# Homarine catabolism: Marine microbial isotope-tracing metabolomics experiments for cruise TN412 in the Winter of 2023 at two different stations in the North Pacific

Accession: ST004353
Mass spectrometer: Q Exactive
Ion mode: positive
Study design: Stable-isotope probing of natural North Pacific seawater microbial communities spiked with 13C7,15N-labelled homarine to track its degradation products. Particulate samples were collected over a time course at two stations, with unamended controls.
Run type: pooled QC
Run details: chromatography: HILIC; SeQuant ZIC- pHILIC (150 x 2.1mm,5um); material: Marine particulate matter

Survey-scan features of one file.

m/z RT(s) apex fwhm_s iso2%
114.092 764 5.1e5 78 -
336.096 768 1.3e6 11 5
184.073 769 3.0e6 14 1
162.076 769 3.9e5 9 -
83.061 773 4.1e5 89 -
134.045 775 5.9e5 9 -
104.107 777 1.5e6 26 -
92.037 783 5.2e5 43 -
122.007 788 4.3e5 157 -
181.031 819 4.2e5 215 -
92.037 824 4.2e5 33 -
62.061 827 5.9e5 184 -
128.954 835 8.9e5 4 -
92.037 859 3.6e5 10 -
92.038 870 3.9e5 20 -
92.037 884 3.8e5 7 -
62.061 888 4.2e5 12 -
166.046 891 3.3e5 221 -
104.071 892 3.7e5 7 -
338.342 896 5.9e5 351 -
61.040 896 4.1e5 84 -
244.024 899 1.4e6 30 14
142.939 899 1.1e6 4 -
137.983 899 1.1e6 16 -
94.046 899 1.0e6 472 -
252.977 899 5.1e5 17 -
92.038 899 4.1e5 10 -
73.077 899 3.8e5 4 -
83.061 899 3.8e5 106 -
202.997 901 2.5e6 31 -
133.028 902 1.0e7 15 -
248.022 902 4.6e6 13 -
465.927 902 1.7e6 17 30
363.016 902 1.6e6 12 -
230.995 902 1.5e6 13 -
593.004 902 1.4e6 11 23
478.010 902 1.2e6 12 20
276.965 902 1.2e6 23 -
707.998 902 1.1e6 11 26
350.932 902 8.4e5 18 24
580.920 902 7.0e5 14 35
391.959 902 6.5e5 18 28
218.975 902 6.1e5 31 -
695.915 902 5.8e5 13 44
822.992 902 5.3e5 10 34
135.024 902 5.1e5 14 -
292.942 902 4.9e5 22 -
366.910 902 4.1e5 19 -
250.018 902 4.1e5 13 -
260.002 902 3.5e5 28 -
368.943 902 3.4e5 19 25
265.004 905 4.2e5 40 -
125.038 906 5.1e5 5 -
221.008 907 7.4e5 31 -
204.995 913 3.7e5 31 -
250.988 914 7.6e6 307 -
268.015 919 4.9e5 311 -
276.196 924 4.9e5 685 -
92.038 926 3.7e5 42 -
104.071 928 3.5e5 13 -
296.046 929 4.9e5 446 -
128.954 946 8.4e5 4 -
92.038 952 3.7e5 42 -
128.954 955 1.5e6 4 -
367.094 955 6.2e5 141 -
122.007 955 5.6e5 210 -
98.072 955 5.6e5 4 -
62.983 955 4.7e5 4 -
73.077 955 4.5e5 4 -
120.973 955 3.5e5 4 -
75.056 955 3.4e5 54 -
104.071 956 4.0e5 59 -
73.077 1020 8.2e5 4 -
97.077 1020 3.8e5 4 -
164.067 1027 2.9e6 158 14
139.018 1027 1.2e6 509 -
83.061 1027 5.7e5 17 -
83.061 1037 4.4e5 22 -
118.087 1049 3.7e5 8 -
104.071 1068 3.3e5 19 -
118.087 1076 4.0e5 52 -
104.071 1100 3.3e5 29 -
104.071 1132 3.3e5 21 -
75.056 1140 3.4e5 18 -
75.056 1143 3.3e5 5 -
257.933 1146 1.5e6 11 -
118.087 1151 3.9e5 34 -
118.087 1168 3.6e5 26 -
175.119 1169 1.5e6 24 -
75.056 1190 3.4e5 32 -
118.087 1195 3.7e5 122 -
75.056 1207 3.5e5 8 -
75.056 1213 3.4e5 7 -
367.094 1218 3.3e5 80 -
75.056 1222 3.4e5 21 -
98.072 1318 4.2e5 207 -
75.056 1326 3.6e5 118 -
98.072 1351 3.3e5 76 -
75.056 1362 3.6e5 5 -
75.056 1365 3.4e5 13 -
95.050 1373 3.8e5 14 -
118.087 1377 3.5e5 51 -
118.065 1388 1.8e6 898 -
125.038 1388 1.2e6 558 -
141.051 1391 2.1e6 552 -
181.031 1391 5.5e5 504 -
82.538 1391 3.4e5 12 -
155.982 1391 3.3e5 316 18
166.046 1394 3.8e5 110 -
143.049 1395 3.3e5 504 -
95.086 1397 3.3e5 28 -
94.046 1408 5.2e5 78 -
60.045 1416 4.5e5 26 -
118.035 1448 4.3e5 89 -
100.025 1449 2.6e6 100 15
82.014 1449 1.8e6 117 17
97.992 1449 1.7e6 555 -
215.093 1458 3.2e6 123 -
158.027 1458 2.3e6 120 -
141.000 1459 1.0e6 121 -
82.538 1459 6.5e5 70 -
74.097 1466 5.2e5 35 -
61.040 1467 8.2e5 95 -
120.973 1467 4.1e5 8 -
232.120 1467 3.3e5 101 -
231.116 1471 3.1e6 114 -
95.050 1471 1.2e6 94 -
85.077 1473 7.0e5 36 -
75.056 1473 5.7e5 82 -
122.007 1474 1.1e6 20 15
96.958 1474 5.1e5 20 -
94.046 1474 4.2e5 4 -
216.085 1476 1.5e6 115 -
60.045 1476 1.0e6 53 -
120.973 1478 1.5e6 15 14
114.092 1478 7.4e5 726 -
214.090 1479 3.1e7 120 -
202.922 1479 9.2e5 19 -
162.929 1479 7.0e5 16 -
82.538 1479 6.7e5 21 -
252.916 1479 3.4e5 20 -
186.944 1479 2.7e6 17 -
226.936 1479 1.6e6 21 17
268.893 1479 6.6e5 18 -
188.942 1479 4.2e5 19 -
292.908 1480 1.7e6 22 -
94.046 1480 4.7e5 16 -
308.886 1480 3.5e5 14 -
74.061 1482 1.6e6 52 -
85.077 1482 1.1e6 4 -
103.087 1482 5.2e5 5 -
119.082 1482 4.0e5 5 -
101.071 1482 4.0e5 5 -
358.880 1483 9.2e5 22 -
464.844 1483 6.6e5 17 -
398.872 1483 5.6e5 20 -
60.045 1490 1.4e6 21 -
129.031 1490 3.5e5 5 -
380.900 1491 6.5e6 17 -
212.936 1491 3.6e6 18 -
610.866 1491 3.4e6 16 -
694.848 1491 3.2e6 15 -
747.830 1491 1.4e6 11 -
862.813 1491 1.1e6 14 -
466.857 1491 8.3e5 12 -
236.922 1491 7.9e5 17 -
549.869 1491 7.2e5 16 -
833.785 1491 6.0e5 9 -
709.783 1491 3.2e5 7 -
274.910 1492 4.7e7 17 2
526.884 1492 7.2e6 16 -
464.883 1492 6.3e6 16 -
486.839 1492 4.2e6 14 -
778.830 1492 2.3e6 14 -
769.812 1492 1.8e6 12 -
435.855 1492 1.1e6 12 -
782.776 1492 8.0e5 12 -
358.893 1494 1.8e6 16 -
130.958 1494 1.6e6 20 -
497.856 1494 1.2e6 12 -
720.776 1494 8.6e5 13 -
360.878 1494 7.8e5 16 -
804.758 1494 6.7e5 12 -
622.358 1494 5.1e5 9 -
466.887 1494 3.5e5 11 -
592.829 1495 2.9e6 13 -
274.936 1495 2.0e6 18 -
314.903 1495 1.3e6 16 -
623.829 1495 1.2e6 9 -
634.820 1495 7.0e5 11 -
499.829 1495 5.1e5 11 -
844.775 1495 5.0e5 10 -
340.882 1496 2.2e7 16 -
446.846 1496 9.4e6 15 -
424.864 1496 7.6e6 15 -
486.865 1496 7.0e6 15 -
552.811 1496 4.0e6 13 -
208.939 1496 3.2e6 18 -
601.847 1496 2.9e6 12 -
685.830 1496 2.5e6 12 -
530.830 1496 2.4e6 12 -
658.775 1496 1.4e6 12 -
517.865 1496 1.4e6 15 -
539.847 1496 1.1e6 14 -
393.864 1496 1.1e6 13 -
455.865 1496 8.6e5 12 -
537.874 1496 8.5e5 16 -
354.895 1496 7.3e5 16 -
718.801 1496 5.6e5 9 -
706.341 1496 5.0e5 9 -
128.954 1497 2.4e8 20 -
234.918 1497 6.4e7 18 -
168.946 1497 3.2e7 19 -
62.982 1497 3.0e7 20 -
318.900 1497 1.3e7 17 -
380.875 1497 1.2e7 16 -
296.918 1497 1.0e7 18 -
402.882 1497 8.8e6 17 -
632.848 1497 8.4e6 14 -
548.865 1497 7.9e6 15 -
716.830 1497 6.6e6 13 -
570.847 1497 5.8e6 14 -
800.812 1497 5.3e6 13 -
654.830 1497 4.4e6 14 -
252.928 1497 4.3e6 18 -
236.072 1497 3.8e6 16 -
508.847 1497 3.7e6 14 -
674.839 1497 3.7e6 12 -
590.857 1497 3.0e6 14 -
738.812 1497 2.9e6 13 -
676.812 1497 2.9e6 13 -
758.821 1497 2.8e6 12 -
643.839 1497 2.6e6 12 -
358.919 1497 2.3e6 18 -
663.848 1497 2.3e6 13 -
621.857 1497 2.3e6 14 -
559.856 1497 2.2e6 12 -
811.803 1497 2.2e6 9 -
727.821 1497 2.1e6 11 -
822.794 1497 2.0e6 12 -
614.812 1497 2.0e6 13 -
579.866 1497 1.9e6 12 -
842.804 1497 1.8e6 11 -
612.838 1497 1.8e6 9 -
705.839 1497 1.7e6 13 -
698.794 1497 1.7e6 13 -
528.856 1497 1.5e6 16 -
636.794 1497 1.5e6 14 -
592.803 1497 1.4e6 13 -
506.874 1497 1.3e6 12 -
581.838 1497 1.3e6 13 -
853.794 1497 1.2e6 11 -
442.901 1497 1.1e6 16 -
780.802 1497 1.1e6 12 -
707.812 1497 9.5e5 8 -
541.820 1497 7.4e5 11 -
527.887 1497 5.6e5 15 -
603.819 1497 5.5e5 9 -
561.829 1497 5.4e5 12 -
675.341 1497 5.2e5 13 -
